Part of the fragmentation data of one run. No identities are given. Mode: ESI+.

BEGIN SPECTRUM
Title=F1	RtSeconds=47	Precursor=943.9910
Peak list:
543.8098|2
576.7505|10
765.5453|7
781.0853|12
797.8031|9
813.0872|12
817.7593|14
838.5778|10
880.5692|18
896.8491|3
908.5501|22
921.9500|21
943.9930|100
END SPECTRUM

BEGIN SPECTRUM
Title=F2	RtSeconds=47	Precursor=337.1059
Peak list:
183.1011|22
189.0097|19
209.0337|22
242.1307|22
245.0379|13
249.0876|21
280.9913|13
292.9222|18
300.0352|11
314.8839|20
315.8937|16
323.3788|21
337.1020|100
END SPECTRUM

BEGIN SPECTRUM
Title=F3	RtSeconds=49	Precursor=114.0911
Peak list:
94.0452|50
114.0907|100
END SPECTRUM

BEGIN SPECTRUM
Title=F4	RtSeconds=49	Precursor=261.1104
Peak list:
125.0915|4
141.0905|18
173.1313|15
182.9101|12
187.0034|30
198.1225|15
200.0974|22
207.1398|21
225.1111|14
225.1439|12
227.1720|22
227.1979|8
244.1640|12
245.0253|11
261.1068|100
END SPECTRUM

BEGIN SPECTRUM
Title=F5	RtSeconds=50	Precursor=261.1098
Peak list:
125.0983|25
133.0980|23
137.0978|19
183.1038|6
207.1381|29
217.0712|26
227.1620|16
243.1587|30
261.1125|100
END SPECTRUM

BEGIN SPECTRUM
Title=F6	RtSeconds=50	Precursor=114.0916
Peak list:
113.0937|15
114.0919|100
END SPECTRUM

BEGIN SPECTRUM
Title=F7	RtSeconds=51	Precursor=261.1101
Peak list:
113.0598|29
176.9477|19
181.0543|20
184.9430|12
197.1221|23
207.1444|21
227.1590|18
242.9139|13
243.1990|27
243.9095|22
245.1281|23
245.1997|15
261.1071|100
END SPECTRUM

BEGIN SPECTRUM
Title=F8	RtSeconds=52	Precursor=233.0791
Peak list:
95.0873|19
101.0579|14
114.9682|11
133.0820|12
151.0752|19
157.0862|9
171.1438|20
181.0891|9
199.1425|10
199.1734|15
209.1343|10
211.1083|15
215.1300|16
216.7814|12
217.1078|11
219.9836|16
222.9361|13
233.0795|100
END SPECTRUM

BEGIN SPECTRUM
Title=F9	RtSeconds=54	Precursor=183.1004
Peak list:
93.0722|24
95.0504|21
95.0853|19
109.1165|18
113.9632|14
113.9833|13
119.0886|14
123.0433|18
137.0930|14
140.0440|15
141.9578|36
142.9645|19
151.0165|21
151.0653|16
155.0645|19
159.9704|47
177.9772|15
183.0986|100
END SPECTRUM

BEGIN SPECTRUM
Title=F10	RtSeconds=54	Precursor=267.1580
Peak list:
133.0338|12
157.0986|15
203.1432|12
203.9970|14
207.0951|9
227.0181|15
231.1584|8
249.1408|3
249.1941|10
250.1585|6
265.1356|13
267.1555|100
END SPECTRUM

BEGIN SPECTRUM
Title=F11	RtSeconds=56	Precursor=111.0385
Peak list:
79.0184|100
83.0832|33
87.0026|55
100.0292|45
END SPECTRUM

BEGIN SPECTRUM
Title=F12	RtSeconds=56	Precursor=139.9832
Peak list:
82.0283|34
98.9591|57
102.9714|66
115.9700|26
116.9698|33
117.9156|17
123.0820|18
136.9930|31
139.9826|100
END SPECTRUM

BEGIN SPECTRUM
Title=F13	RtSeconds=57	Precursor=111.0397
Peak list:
81.5207|65
97.0259|65
98.5132|70
99.0119|37
99.4495|26
99.5302|100
99.5546|39
99.6915|18
99.7968|23
100.0273|53
108.5358|49
END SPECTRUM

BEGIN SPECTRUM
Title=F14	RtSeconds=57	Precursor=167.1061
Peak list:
84.9602|61
87.0397|49
116.9742|58
121.0623|70
121.0994|84
123.9713|59
125.0605|58
125.9937|58
130.9713|55
131.0874|74
148.9810|76
149.0223|54
149.0660|57
151.0947|42
151.1240|73
162.0053|66
167.1092|100
END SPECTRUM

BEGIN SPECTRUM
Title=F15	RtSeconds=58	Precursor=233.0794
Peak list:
115.1110|12
145.8744|16
146.0738|16
147.8306|10
173.0753|15
181.0890|13
185.0890|17
187.1230|19
197.1165|11
210.1618|15
213.0189|16
215.1289|16
215.1627|13
216.9188|12
217.1083|23
217.1443|12
218.1562|7
233.0820|100
END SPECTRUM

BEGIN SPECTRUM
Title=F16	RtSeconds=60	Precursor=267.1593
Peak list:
95.0911|31
105.1209|54
119.0148|38
136.0754|63
171.1385|51
181.0676|42
194.0969|22
209.1141|100
221.0905|26
244.9070|52
245.1031|50
249.1439|43
249.2004|43
250.1428|39
251.0838|56
267.1557|93
END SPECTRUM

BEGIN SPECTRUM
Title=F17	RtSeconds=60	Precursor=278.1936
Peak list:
91.0579|43
149.0222|42
174.9908|29
175.1487|31
191.0815|36
198.0218|17
203.0809|50
215.1277|31
219.1174|27
233.1394|34
244.1765|35
274.9225|32
278.1901|100
END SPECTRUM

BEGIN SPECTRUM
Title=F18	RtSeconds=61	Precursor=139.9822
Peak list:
80.9462|27
102.9714|34
116.9713|57
117.9653|41
120.9769|33
139.9843|100
END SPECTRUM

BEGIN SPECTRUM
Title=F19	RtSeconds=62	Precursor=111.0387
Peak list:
87.0034|100
97.0318|81
99.0108|57
END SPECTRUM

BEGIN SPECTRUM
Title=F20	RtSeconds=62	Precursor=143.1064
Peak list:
97.1049|72
98.0587|42
107.0861|100
111.0417|63
126.0138|59
143.1038|82
END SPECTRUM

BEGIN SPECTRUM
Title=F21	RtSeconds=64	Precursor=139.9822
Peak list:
84.9620|23
87.0453|5
98.9565|34
113.9642|47
116.9643|73
117.0386|11
123.0830|28
139.9835|100
END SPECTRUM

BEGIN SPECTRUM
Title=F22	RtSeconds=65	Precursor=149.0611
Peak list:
112.0053|25
149.0617|100
END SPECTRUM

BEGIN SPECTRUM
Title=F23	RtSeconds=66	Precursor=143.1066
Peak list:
84.0537|33
84.9661|46
85.0665|55
97.0259|65
101.0578|22
107.0826|27
125.0960|37
138.9897|32
143.1042|100
END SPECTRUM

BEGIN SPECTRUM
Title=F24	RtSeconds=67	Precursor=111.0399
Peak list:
88.0218|100
97.0318|96
END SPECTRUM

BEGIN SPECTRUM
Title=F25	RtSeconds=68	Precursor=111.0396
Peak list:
87.0045|87
88.0246|46
97.0260|47
99.0107|100
111.0396|28
END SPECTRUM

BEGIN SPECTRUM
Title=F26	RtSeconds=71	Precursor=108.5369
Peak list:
97.3335|28
97.5121|56
98.5117|100
END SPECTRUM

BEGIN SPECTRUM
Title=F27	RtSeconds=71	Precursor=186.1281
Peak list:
83.0832|34
105.0332|37
123.1204|54
127.0950|31
141.0857|10
144.0004|50
145.1022|43
151.1092|42
153.0878|65
163.1103|32
167.1080|100
177.0163|43
186.1308|57
END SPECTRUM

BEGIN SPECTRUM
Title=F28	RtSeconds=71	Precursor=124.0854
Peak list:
92.0718|59
100.0312|89
102.0314|77
106.9921|37
109.0396|100
124.0841|65
END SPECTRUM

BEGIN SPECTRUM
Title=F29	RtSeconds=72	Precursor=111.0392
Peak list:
79.0171|100
87.0044|93
93.0702|80
102.0314|86
111.0432|73
END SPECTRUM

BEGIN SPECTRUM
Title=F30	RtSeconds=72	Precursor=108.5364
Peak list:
98.0153|100
105.0128|95
END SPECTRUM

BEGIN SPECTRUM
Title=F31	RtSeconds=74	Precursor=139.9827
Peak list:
81.0696|12
84.9615|18
97.0611|30
98.8556|22
98.9841|30
102.9693|25
108.0083|37
108.0496|6
114.0936|27
116.9668|48
120.9834|27
134.9760|28
139.9827|100
END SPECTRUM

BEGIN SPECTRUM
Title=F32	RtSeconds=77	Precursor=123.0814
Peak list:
79.0145|71
88.0241|100
91.0256|64
91.8582|53
97.0337|88
100.0351|70
101.0338|55
111.0397|57
120.0406|59
END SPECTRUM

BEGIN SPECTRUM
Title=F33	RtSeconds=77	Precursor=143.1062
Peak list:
84.9582|42
100.0291|51
102.0093|41
107.0866|52
114.0554|55
125.0973|72
125.1359|39
143.1090|100
END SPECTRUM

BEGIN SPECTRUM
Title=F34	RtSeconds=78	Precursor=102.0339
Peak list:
79.0171|42
88.0238|100
97.0297|10
100.0351|51
END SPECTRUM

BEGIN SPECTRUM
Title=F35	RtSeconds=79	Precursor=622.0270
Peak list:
227.0361|34
228.0977|42
228.9422|63
271.9508|55
288.9394|30
290.9248|29
317.1278|33
325.1900|46
358.9629|40
383.0920|53
415.9671|26
416.9611|45
426.1859|41
445.1353|35
446.0921|36
541.0176|53
563.7286|42
622.0321|100
END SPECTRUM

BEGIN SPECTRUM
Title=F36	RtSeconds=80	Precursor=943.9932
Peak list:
297.9383|2
520.2148|25
627.9104|18
630.7381|10
631.3624|25
681.7006|17
683.0404|2
785.9711|12
794.8410|18
796.8207|12
852.2191|25
861.9269|8
862.3589|34
888.0891|20
908.2805|18
929.6138|22
943.9878|100
END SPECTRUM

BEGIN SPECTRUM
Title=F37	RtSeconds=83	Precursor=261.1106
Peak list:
129.1259|8
139.0717|7
147.1185|7
149.1005|11
161.0780|10
173.1444|9
185.0945|13
207.1391|23
209.1552|11
214.1055|10
216.9014|8
224.8995|9
225.1440|10
226.1534|10
227.1624|12
230.1018|13
243.2300|7
261.1107|100
END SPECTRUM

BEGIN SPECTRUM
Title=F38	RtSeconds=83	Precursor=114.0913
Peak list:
82.5405|26
114.0930|100
END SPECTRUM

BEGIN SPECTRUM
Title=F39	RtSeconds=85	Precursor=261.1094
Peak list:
109.1040|13
111.0542|9
143.1120|11
155.1462|7
165.0916|14
171.9926|12
186.9871|7
197.1165|12
204.0708|17
207.1447|10
208.1419|14
209.1572|8
219.0262|8
225.1409|12
226.2460|8
227.1635|11
244.9662|9
261.1122|100
END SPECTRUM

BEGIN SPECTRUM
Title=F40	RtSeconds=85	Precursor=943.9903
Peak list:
184.1004|20
223.0933|22
454.8684|18
565.8594|10
624.9197|14
658.7825|19
717.2771|18
725.9230|19
759.4679|15
928.2741|5
943.9936|100
END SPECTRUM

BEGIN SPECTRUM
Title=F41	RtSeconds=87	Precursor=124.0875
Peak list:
88.9568|52
100.0312|33
124.0851|100
END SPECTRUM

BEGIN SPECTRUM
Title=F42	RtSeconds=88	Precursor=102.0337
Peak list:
85.0298|69
97.0278|93
100.0292|100
END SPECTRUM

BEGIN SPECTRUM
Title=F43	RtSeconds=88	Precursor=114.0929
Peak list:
97.0631|19
114.0922|100
END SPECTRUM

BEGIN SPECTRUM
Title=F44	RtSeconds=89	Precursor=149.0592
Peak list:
93.0683|37
134.6898|21
138.5400|26
140.5549|30
149.0611|100
END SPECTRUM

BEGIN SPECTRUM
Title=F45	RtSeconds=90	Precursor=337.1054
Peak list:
134.9991|26
151.0897|18
154.0412|34
182.9665|21
206.9978|22
250.9955|18
258.1831|30
276.2227|33
276.7747|16
285.1452|28
290.8908|28
318.9287|27
332.8816|27
337.1077|100
END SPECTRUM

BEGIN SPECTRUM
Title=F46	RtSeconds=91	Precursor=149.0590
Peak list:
127.0043|33
131.0713|34
138.0397|41
149.0578|100
END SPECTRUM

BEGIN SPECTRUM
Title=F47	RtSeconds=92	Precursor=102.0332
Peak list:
79.0171|78
88.0218|72
89.0225|28
91.0275|100
97.0318|77
100.0332|99
END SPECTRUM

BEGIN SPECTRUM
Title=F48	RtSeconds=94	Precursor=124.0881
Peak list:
83.0179|28
97.0689|43
100.0311|100
124.0863|27
END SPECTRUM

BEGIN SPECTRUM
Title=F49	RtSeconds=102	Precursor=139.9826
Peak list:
82.0272|45
84.9537|25
93.0703|29
102.9694|28
113.0936|32
116.9635|67
121.9717|31
123.0852|32
139.9809|100
END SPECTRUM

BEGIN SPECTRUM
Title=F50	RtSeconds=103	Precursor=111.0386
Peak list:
74.9790|85
87.0044|100
88.0217|85
96.0102|73
97.0278|55
98.0173|84
99.0136|81
100.0331|59
102.0334|32
END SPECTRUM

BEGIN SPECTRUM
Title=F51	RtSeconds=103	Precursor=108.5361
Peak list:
87.0007|28
96.0083|40
98.5137|100
99.0157|12
END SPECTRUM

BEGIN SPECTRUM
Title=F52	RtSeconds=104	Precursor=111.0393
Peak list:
79.0188|42
88.0236|100
97.0307|58
98.0153|48
99.0117|18
106.0318|39
111.0405|51
END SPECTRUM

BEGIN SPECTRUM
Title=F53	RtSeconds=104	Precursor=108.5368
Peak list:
87.0033|59
90.9706|51
97.5140|62
98.5100|100
END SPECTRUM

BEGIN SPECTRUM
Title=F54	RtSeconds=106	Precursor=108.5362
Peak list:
77.9990|54
97.5102|33
98.5118|100
98.5258|51
100.0213|28
END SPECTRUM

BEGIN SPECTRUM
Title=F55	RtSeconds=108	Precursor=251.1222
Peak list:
80.9480|37
113.0619|39
133.9687|44
173.0921|38
184.1247|50
194.9482|57
198.7807|18
243.1246|52
251.1200|100
END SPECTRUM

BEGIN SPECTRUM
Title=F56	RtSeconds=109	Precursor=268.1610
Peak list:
97.0992|99
109.0271|82
125.0337|100
141.0928|33
156.0885|83
173.8539|33
177.0083|77
179.1040|61
207.0950|52
209.1542|64
249.1469|27
250.9356|58
251.1624|64
END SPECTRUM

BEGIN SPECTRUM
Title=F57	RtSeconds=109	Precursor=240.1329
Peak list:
105.0356|34
118.9020|62
163.0747|100
179.1812|37
199.0385|44
205.0403|34
206.2005|36
223.1259|43
227.9265|30
END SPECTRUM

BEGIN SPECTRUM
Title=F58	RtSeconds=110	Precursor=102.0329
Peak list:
79.0171|96
85.0682|29
88.0243|100
97.0286|99
97.8579|7
END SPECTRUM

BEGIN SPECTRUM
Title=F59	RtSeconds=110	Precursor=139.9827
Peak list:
84.9605|30
98.9564|32
116.9633|45
117.9630|32
118.0235|43
138.0606|39
139.9828|100
END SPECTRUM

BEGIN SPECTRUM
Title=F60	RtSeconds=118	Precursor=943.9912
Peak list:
253.1416|28
267.1559|15
350.9101|16
492.9269|23
535.9978|10
566.7530|24
597.8215|18
767.0961|7
786.7281|9
878.9640|13
930.1034|6
939.1713|8
939.5125|10
941.5183|5
943.9876|100
END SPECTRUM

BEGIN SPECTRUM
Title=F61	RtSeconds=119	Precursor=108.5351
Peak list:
98.5130|100
END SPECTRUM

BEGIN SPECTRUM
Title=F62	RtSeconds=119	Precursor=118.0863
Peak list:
99.0434|18
118.0855|100
END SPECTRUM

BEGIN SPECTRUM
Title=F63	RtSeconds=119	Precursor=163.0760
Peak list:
80.9443|57
84.9619|68
99.0473|54
102.0534|52
105.0352|100
107.0517|42
121.9716|46
131.0508|42
138.9942|45
139.9844|91
154.9901|48
163.0788|58
END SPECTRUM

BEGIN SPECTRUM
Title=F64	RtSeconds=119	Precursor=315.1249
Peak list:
85.0646|39
105.0393|48
135.0845|29
149.0584|100
150.0626|26
169.9830|48
179.0135|15
226.7544|71
253.9805|5
260.9374|32
262.1367|31
270.0948|24
299.2536|38
299.9383|44
313.1010|47
END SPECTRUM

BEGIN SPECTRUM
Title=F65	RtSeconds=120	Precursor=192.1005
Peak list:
83.0488|40
99.0454|39
123.9734|21
134.0952|58
149.1363|13
152.9624|37
161.0544|49
167.9740|100
168.9944|51
169.9660|34
169.9760|45
175.1512|60
192.1001|50
END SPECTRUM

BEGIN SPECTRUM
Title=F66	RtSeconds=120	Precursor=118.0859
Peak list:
99.9417|31
118.0883|100
END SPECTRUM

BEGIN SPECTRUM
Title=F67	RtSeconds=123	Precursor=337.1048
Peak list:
133.9434|3
137.1303|23
161.1234|19
232.1752|22
235.1380|27
237.0961|19
243.0347|20
257.2514|17
265.9942|19
266.1401|3
268.1123|21
278.2453|24
292.9663|23
317.1243|24
335.1089|14
335.2194|22
337.1077|100
END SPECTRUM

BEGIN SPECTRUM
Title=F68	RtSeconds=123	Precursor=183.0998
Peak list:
91.0522|32
95.8876|39
97.9681|65
121.0688|55
125.0560|45
130.9690|43
137.0628|45
140.0816|43
141.9538|34
146.9545|40
155.0719|40
156.1358|34
157.1784|31
159.9720|74
165.0888|40
167.0079|34
167.1081|32
183.0973|100
END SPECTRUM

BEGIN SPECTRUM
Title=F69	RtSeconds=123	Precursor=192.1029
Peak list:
130.9099|5
132.9834|20
147.1377|59
149.9702|32
150.0871|57
154.9828|57
167.9753|43
168.8034|16
168.9713|22
170.9748|29
174.9567|49
175.1461|44
181.0784|48
192.0992|100
END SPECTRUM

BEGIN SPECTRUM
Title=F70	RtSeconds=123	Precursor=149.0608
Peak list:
87.0527|58
97.0631|65
105.0340|48
109.0397|75
127.0447|60
149.0580|100
END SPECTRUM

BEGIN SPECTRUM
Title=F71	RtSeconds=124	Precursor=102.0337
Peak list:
79.0207|23
84.9584|40
88.0200|100
97.0281|55
102.0335|50
END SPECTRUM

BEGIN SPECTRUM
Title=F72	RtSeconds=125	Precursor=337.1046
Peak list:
151.1093|20
163.0875|20
164.0002|17
215.1014|12
243.9622|9
245.0190|14
245.2276|5
258.8832|16
274.0694|10
298.9134|3
309.9013|16
319.8170|6
334.3705|6
337.1081|100
END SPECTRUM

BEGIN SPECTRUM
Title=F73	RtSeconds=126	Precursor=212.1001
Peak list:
84.9620|27
105.0348|20
106.0319|30
125.9825|7
129.0897|20
133.0980|7
135.0800|21
149.0585|100
153.0879|13
167.1029|23
169.1232|26
175.1092|29
177.1248|15
193.1232|5
195.1273|26
196.1797|18
201.0124|27
END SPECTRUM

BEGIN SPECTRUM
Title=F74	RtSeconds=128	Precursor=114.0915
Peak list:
86.0631|14
114.0919|100
END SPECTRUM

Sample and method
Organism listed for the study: Homo sapiens
Mass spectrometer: maXis
Preparation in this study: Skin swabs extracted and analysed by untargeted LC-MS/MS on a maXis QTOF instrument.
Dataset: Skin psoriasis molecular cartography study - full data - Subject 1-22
